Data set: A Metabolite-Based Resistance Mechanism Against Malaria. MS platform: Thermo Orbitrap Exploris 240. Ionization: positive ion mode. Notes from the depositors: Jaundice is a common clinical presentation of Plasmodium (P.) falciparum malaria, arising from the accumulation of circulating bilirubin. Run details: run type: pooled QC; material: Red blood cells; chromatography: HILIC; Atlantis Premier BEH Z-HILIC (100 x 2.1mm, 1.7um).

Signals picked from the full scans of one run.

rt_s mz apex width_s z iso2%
560 242.9251 5.0e4 19 - -
560 206.1019 5.0e4 7 - -
560 209.0952 4.6e4 8 - -
562 265.2019 5.0e4 8 - -
563 143.1540 7.9e4 61 - -
563 385.1283 6.8e4 8 - -
564 115.1227 4.2e5 25 - -
564 184.1805 2.3e5 63 - -
564 280.6891 1.4e5 15 - -
564 131.1622 4.6e4 60 - -
565 144.1380 7.4e4 63 - -
567 240.1802 1.0e5 31 - -
567 273.1383 3.6e4 33 - -
568 130.1588 4.5e5 8 - -
568 113.1071 3.6e5 65 - -
568 139.1227 2.4e5 63 - -
568 210.1961 8.9e4 62 - -
569 115.1228 4.3e5 9 - -
570 182.1649 1.7e5 61 - -
570 284.2063 8.7e4 54 - -
570 364.3416 4.8e4 55 - -
571 114.0911 1.2e5 59 - -
571 167.1540 9.8e4 65 - -
571 375.3211 8.5e4 31 - -
571 327.1294 7.4e4 10 - -
571 240.1519 4.2e4 33 - -
572 118.0860 3.8e5 11 - -
572 69.0446 8.5e4 37 - -
572 157.1333 8.3e4 61 - -
572 97.0758 8.0e4 64 - -
572 125.0707 5.0e4 33 - -
573 256.1751 1.1e5 60 - -
573 468.3887 4.7e4 62 - -
573 388.3164 3.8e4 30 - -
574 129.1021 1.7e5 61 - -
575 299.0432 4.8e5 4 - -
575 203.2227 9.4e4 5 - -
575 352.2450 6.6e4 4 - -
575 134.1173 4.8e4 35 - -
575 452.3939 4.8e4 41 - -
576 172.0668 3.4e5 9 - -
576 88.0755 2.7e5 38 - -
576 199.1802 1.6e5 66 - -
576 353.9815 9.0e4 3 - -
576 189.1231 7.8e4 4 - -
577 756.2606 3.5e5 4 - -
577 285.1386 2.9e5 16 - -
577 302.1140 2.6e5 5 - -
578 864.3198 4.4e5 11 1 -
578 265.1018 4.3e5 13 - -
578 81.9209 4.0e5 8 - -
578 296.0229 3.4e5 12 - -
578 538.1179 2.2e5 4 - -
578 518.1598 1.9e5 5 - -
578 70.0650 7.3e4 66 - -
579 90.0547 3.2e5 9 - -
579 79.0210 1.5e5 124 - -
579 344.2274 9.3e4 59 - -
580 503.2002 4.4e5 11 - -
580 480.2123 3.5e5 6 - -
580 295.0249 3.5e5 13 - -
580 537.1156 3.2e5 11 - -
580 854.8292 3.2e5 7 - -
580 99.0897 2.2e5 11 - -
580 845.8431 5.0e5 9 2 -
580 477.2327 4.8e5 7 - -
580 312.1947 3.5e5 14 - -
580 746.2699 3.3e5 13 - -
580 119.3019 3.2e5 8 - -
580 481.1953 3.0e5 8 - -
580 760.3597 2.9e5 13 - -
580 410.1649 2.4e5 8 - -
580 759.3388 2.2e5 7 - -
580 152.0365 2.0e5 11 - -
580 81.9766 9.9e4 9 - -
581 242.0982 3.2e5 8 - -
581 119.3005 2.0e5 9 - -
581 88.0741 1.5e5 9 - -
582 768.2127 4.7e5 9 1 -
582 99.0909 4.7e5 9 - -
582 521.2411 2.9e5 14 - -
582 297.0205 2.3e5 10 - -
582 221.0950 2.0e5 7 - -
582 60.0275 1.9e5 8 - -
583 541.1144 2.1e5 10 - -
583 79.5899 2.0e5 7 - -
583 732.3286 1.9e5 6 - -
584 740.2828 5.0e5 7 - -
584 258.1094 4.8e5 9 - -
584 539.1170 3.6e5 11 - -
584 132.1017 3.5e5 128 - -
584 481.2051 3.1e5 7 - -
584 337.0496 2.4e5 12 - -
585 865.3207 3.6e5 4 - -
585 247.1284 2.2e5 6 - -
586 618.7360 3.2e5 3 - -
586 262.0847 9.5e4 4 - -
587 759.2655 3.5e5 4 - -
587 556.1026 2.1e5 4 - -
587 263.0916 1.5e5 4 - -
587 284.1402 8.9e4 4 - -
588 521.1676 4.9e5 4 - -
588 279.6857 3.0e5 14 - -
588 171.1489 2.3e5 84 - -
588 537.1417 2.2e5 4 - -
588 184.1805 2.1e5 5 1 -
588 302.1140 1.9e5 7 - -
588 298.1540 1.2e5 5 - -
588 261.1305 1.0e5 18 - -
588 262.0865 9.6e4 4 - -
588 233.0782 5.6e4 32 - -
589 283.0693 4.5e5 6 - -
589 299.0433 2.9e5 6 - -
589 186.9807 2.7e5 210 - -
589 129.1020 1.9e5 5 - -
589 146.1649 1.4e5 4 - -
589 217.1043 1.1e5 59 - -
589 133.1333 9.5e4 8 - -
589 139.9877 8.0e4 10 - -
589 277.1044 7.1e4 31 - -
589 230.0785 6.2e4 5 - -
589 210.1095 5.4e4 5 - -
589 526.4305 5.3e4 133 - -
589 99.0915 4.5e4 5 - -
589 203.1136 4.4e4 4 - -
589 273.1669 4.2e4 67 - -
590 139.1227 2.2e5 7 - -
590 406.1313 1.6e5 6 1 -
590 374.3008 6.1e4 8 - -
590 408.3677 5.0e4 11 - -
590 198.1598 4.6e4 17 - -
590 352.2453 4.5e4 8 - -
591 113.1071 4.0e5 11 - -
591 115.1228 3.5e5 9 - -
591 143.1541 8.2e4 147 - -
591 422.1053 6.6e4 6 - -
592 130.1588 4.2e5 20 - -
592 184.1805 2.0e5 11 1 -
592 368.2192 9.9e4 9 1 -
592 144.1381 6.3e4 124 - -
592 200.9439 5.1e4 4 - -
592 250.1774 4.4e4 6 - -
592 90.9764 3.9e4 10 - -
593 76.0391 3.1e5 15 - -
593 118.0860 4.5e5 11 1 -
593 194.1173 4.4e5 68 - -
593 203.2227 2.7e5 18 1 -
593 139.1228 2.3e5 206 - -
593 102.1275 1.6e5 91 - -
593 86.0962 7.9e4 27 - -
593 257.1717 4.1e4 7 - -
593 221.1027 3.7e4 7 - -
594 198.1294 9.1e4 14 - -
594 198.1168 7.5e4 9 - -
594 312.1909 6.1e4 6 - -
594 417.2217 5.1e4 5 - -
594 380.3365 4.8e4 357 - -
595 95.0602 5.7e4 9 - -
595 271.9810 5.3e4 6 - -
595 232.1654 4.1e4 13 - -
595 189.0521 4.0e4 38 - -
596 154.1336 3.0e5 14 1 -
596 162.1122 1.5e5 17 - -
596 199.1206 1.4e5 13 1 -
596 472.2395 8.0e4 9 1 -
597 147.0724 1.7e5 6 - -
597 249.0014 5.2e4 11 - -
598 207.0139 2.0e5 12 - -
598 147.0718 1.7e5 4 - -
598 262.1282 7.1e4 7 - -
598 351.0601 5.7e4 8 - -
598 375.0652 5.4e4 11 - -
598 708.1465 5.2e4 8 - -
598 290.9652 4.0e4 10 - -
599 518.1130 1.2e5 7 - -
599 245.9930 9.6e4 10 - -
599 388.0183 8.1e4 8 - -
599 686.1644 6.4e4 7 - -
599 371.1952 6.2e4 6 - -
599 70.0650 5.4e4 115 - -
599 293.1452 4.9e4 6 - -
599 171.0762 3.8e4 7 - -
600 225.1264 4.4e5 9 1 5
600 385.1746 3.9e5 7 1 -
600 372.0443 2.6e5 8 1 -
600 148.0732 2.5e5 6 - -
600 350.0625 2.5e5 8 1 -
600 101.0707 2.3e5 6 - -
600 371.0466 2.0e5 8 1 45
600 252.1438 2.0e5 10 - -
600 315.1270 1.9e5 6 - -
600 151.0475 1.8e5 6 - -
600 152.0315 1.8e5 6 - -
600 496.1310 1.8e5 6 - -
600 492.1254 1.7e5 6 1 -
600 495.1337 1.7e5 6 - -
600 349.0647 1.6e5 8 - -
600 245.0202 1.5e5 11 - -
600 514.1072 1.4e5 7 1 10
600 337.1090 1.2e5 8 - -
600 346.0564 1.1e5 8 - -
600 293.0839 1.1e5 7 - -
600 244.0223 1.1e5 11 - -
600 540.0952 9.8e4 8 1 -
600 167.0214 9.3e4 6 - -
600 682.1580 7.3e4 6 - -
600 387.0207 6.7e4 7 - -
600 497.1283 6.0e4 6 - -
600 125.0707 5.9e4 399 - -
600 685.1663 5.7e4 7 - -
600 182.9808 5.7e4 17 - -
600 539.0973 5.4e4 8 2 -
600 638.1943 4.6e4 5 - -
600 226.0496 4.5e4 12 - -
600 214.2526 4.5e4 343 - -
600 530.0813 4.4e4 6 - -
600 199.1293 4.1e4 9 - -
600 102.0547 4.0e4 8 - -
600 213.1361 4.0e4 6 - -
600 144.0653 3.8e4 171 - -
600 246.0177 3.8e4 12 - -
601 234.1210 3.9e5 9 1 -
601 359.0908 1.2e5 10 1 -
601 477.1610 1.2e5 7 - -
601 517.1156 7.7e4 6 - -
601 191.1136 7.6e4 8 - -
601 499.1430 6.6e4 7 - -
601 527.1414 6.3e4 10 - -
601 505.1599 5.8e4 8 - -
601 503.1733 5.0e4 8 - -
601 153.0657 4.7e4 7 - -
601 109.0758 4.3e4 11 - -
601 419.7132 3.8e4 15 - -
602 247.1083 3.4e5 16 - -
602 331.0920 1.0e5 8 - -
602 147.0809 1.0e5 9 - -
603 270.1920 4.4e4 8 - -
604 146.1650 2.5e5 21 - -
604 166.0860 4.8e4 116 - -
604 270.9832 3.8e4 13 - -
605 130.1588 4.1e5 12 - -
605 352.1168 3.7e4 7 - -
608 194.0479 4.2e4 8 - -
610 257.9654 3.9e4 8 - -
611 87.0551 2.5e5 5 - -
611 237.0826 6.9e4 11 - -
611 221.1087 6.2e4 11 - -
611 238.0774 5.5e4 11 - -
612 177.0244 3.6e5 9 1 -
612 192.9983 1.6e5 9 - -
612 191.1387 1.4e5 7 - -
612 344.0132 1.3e5 7 - -
612 60.0443 1.1e5 29 - -
612 331.0596 7.9e4 8 - -
612 231.0045 7.0e4 9 - -
612 230.0067 4.6e4 8 - -
612 231.9774 3.8e4 8 - -
612 485.0947 3.6e4 7 - -
613 322.0313 1.2e5 7 - -
613 343.0154 1.1e5 7 - -
613 321.0335 9.7e4 7 - -
613 210.1962 9.7e4 153 - -
613 303.0607 8.3e4 6 - -
613 318.0252 7.7e4 7 - -
613 277.0615 6.0e4 7 - -
613 116.0340 5.6e4 7 - -
613 347.0334 5.2e4 7 - -
613 325.0425 4.3e4 7 - -
613 472.0603 4.3e4 5 - -
613 498.0484 3.9e4 6 - -
613 345.0108 3.8e4 7 - -
613 182.9808 3.6e4 8 - -
614 284.1061 1.7e5 7 1 -
614 154.1336 1.5e5 8 - -
614 155.0425 1.0e5 5 - -
614 537.1941 8.0e4 5 - -
614 171.0164 6.4e4 5 - -
614 134.1173 5.7e4 145 - -
614 434.1269 5.7e4 6 - -
614 283.1097 4.7e4 7 - -
614 259.1069 4.0e4 7 - -
615 247.1084 2.8e5 7 1 -
615 171.1489 2.8e5 116 - -
615 252.1439 9.8e4 7 - -
615 199.1206 7.4e4 7 - -
615 88.0391 7.4e4 8 - -
615 104.1068 7.1e4 9 - -
615 294.0226 6.1e4 7 - -
615 504.2106 5.2e4 5 - -
615 198.1173 5.2e4 7 - -
615 291.0143 4.3e4 7 - -
616 72.0807 2.6e5 106 - -
616 110.0568 1.3e5 7 - -
616 198.1274 1.2e5 7 1 -
616 74.0981 6.9e4 4 - -
616 700.8608 5.5e4 15 2 -
616 198.1294 5.4e4 8 - -
616 317.0025 3.9e4 7 - -
617 146.1650 2.8e5 15 1 -
617 207.9747 4.8e4 7 - -
618 365.1049 5.8e4 7 - -
618 150.0135 4.6e4 7 - -
618 165.9874 3.7e4 6 - -
620 90.0547 1.9e5 47 - -
623 245.1129 1.2e5 9 1 -
624 173.0781 7.5e4 56 - -
625 277.0824 3.6e4 7 - -
626 255.1006 4.2e5 7 - -
627 189.1343 1.0e5 8 - -
628 195.1544 1.1e5 8 - -
628 247.0574 9.1e4 7 - -
631 384.1873 1.2e5 7 1 -
631 593.3445 6.2e4 18 2 -
635 185.9884 3.6e4 59 - -
636 236.0792 9.5e4 7 - -
636 220.1053 9.5e4 7 - -
636 116.1068 9.2e4 316 - -
636 365.1047 8.8e4 6 - -
636 433.0922 6.7e4 7 - -
636 427.0752 4.6e4 7 - -
636 203.2227 3.9e4 8 - -
637 323.1444 3.7e5 7 1 -
637 344.0906 1.1e5 8 1 -
637 345.1261 4.6e4 6 - -
637 252.0951 3.6e4 6 - -
638 322.1063 4.0e4 6 - -
641 182.1649 1.6e5 146 - -
642 217.0615 6.2e4 6 - -
642 239.1169 5.7e4 7 - -
642 240.1374 4.6e4 7 - -
642 75.0933 4.1e4 182 - -
643 195.1225 2.7e5 123 - -
643 74.0976 9.6e4 19 - -
643 250.0472 3.8e4 26 - -
644 274.0918 5.0e5 6 1 -
644 375.2233 3.6e5 7 1 -
644 292.1023 1.1e5 6 1 -
644 314.0842 1.0e5 6 1 -
645 130.1588 4.1e5 59 - -
645 115.1228 3.6e5 111 - -
645 114.0911 1.3e5 236 1 -
645 159.1489 6.4e4 181 - -
646 113.1071 3.6e5 118 - -
647 74.0981 5.4e4 8 - -
649 220.0666 4.1e4 6 - -
650 159.0762 2.1e5 6 1 -
650 198.0847 1.6e5 6 1 -
653 348.0699 3.9e5 17 1 -
654 88.0755 2.4e5 44 - -
654 153.0770 2.2e5 3 - -
654 112.0868 1.9e5 9 - -
655 184.1805 2.2e5 101 - -
655 207.9980 7.8e4 10 - -
655 370.0518 5.0e4 16 - -
655 214.0586 4.4e4 6 - -
656 374.3008 1.5e5 22 - -
656 148.0554 7.7e4 5 - -
656 260.1966 4.0e4 6 - -
657 118.0861 4.9e5 77 - -
657 218.1245 1.7e5 6 - -
657 90.0911 1.2e5 502 - -
657 351.1581 1.0e5 6 - -
657 154.1337 7.5e4 9 - -
657 312.1163 7.1e4 5 - -
657 89.1071 5.1e4 15 - -
657 328.0902 4.9e4 5 - -
657 470.9820 4.8e4 8 - -
657 168.0686 4.6e4 8 - -
657 249.9854 4.1e4 9 - -
657 311.9733 4.1e4 10 - -
657 162.0758 4.0e4 12 - -
658 102.0548 3.4e5 6 - -
658 192.0241 2.6e5 9 1 -
658 352.0306 2.1e5 6 1 -
658 351.0329 2.0e5 7 1 42
658 263.0823 1.8e5 7 - -
658 374.0125 1.6e5 7 - -
658 373.0148 1.1e5 7 - -
658 246.0043 1.1e5 8 - -
658 147.0763 9.2e4 7 - -
658 132.0766 8.7e4 8 - -
658 277.0616 8.2e4 7 - -
658 495.0777 6.8e4 6 - -
658 480.1132 6.3e4 6 - -
658 247.1084 6.1e4 6 - -
658 135.0665 5.8e4 6 - -
658 142.9384 5.1e4 28 - -
658 170.0421 4.9e4 6 - -
658 524.2820 4.8e4 7 - -
658 231.0971 4.7e4 18 - -
658 152.0736 4.4e4 6 - -
658 375.0100 4.4e4 7 - -
658 186.0160 3.9e4 6 - -
658 261.0876 3.9e4 6 - -
658 471.9794 3.7e4 7 - -
659 333.0602 1.5e5 7 - -
659 227.0337 6.9e4 10 - -
659 361.0590 5.8e4 9 - -
659 252.1439 5.8e4 9 - -
659 245.0064 5.0e4 8 - -
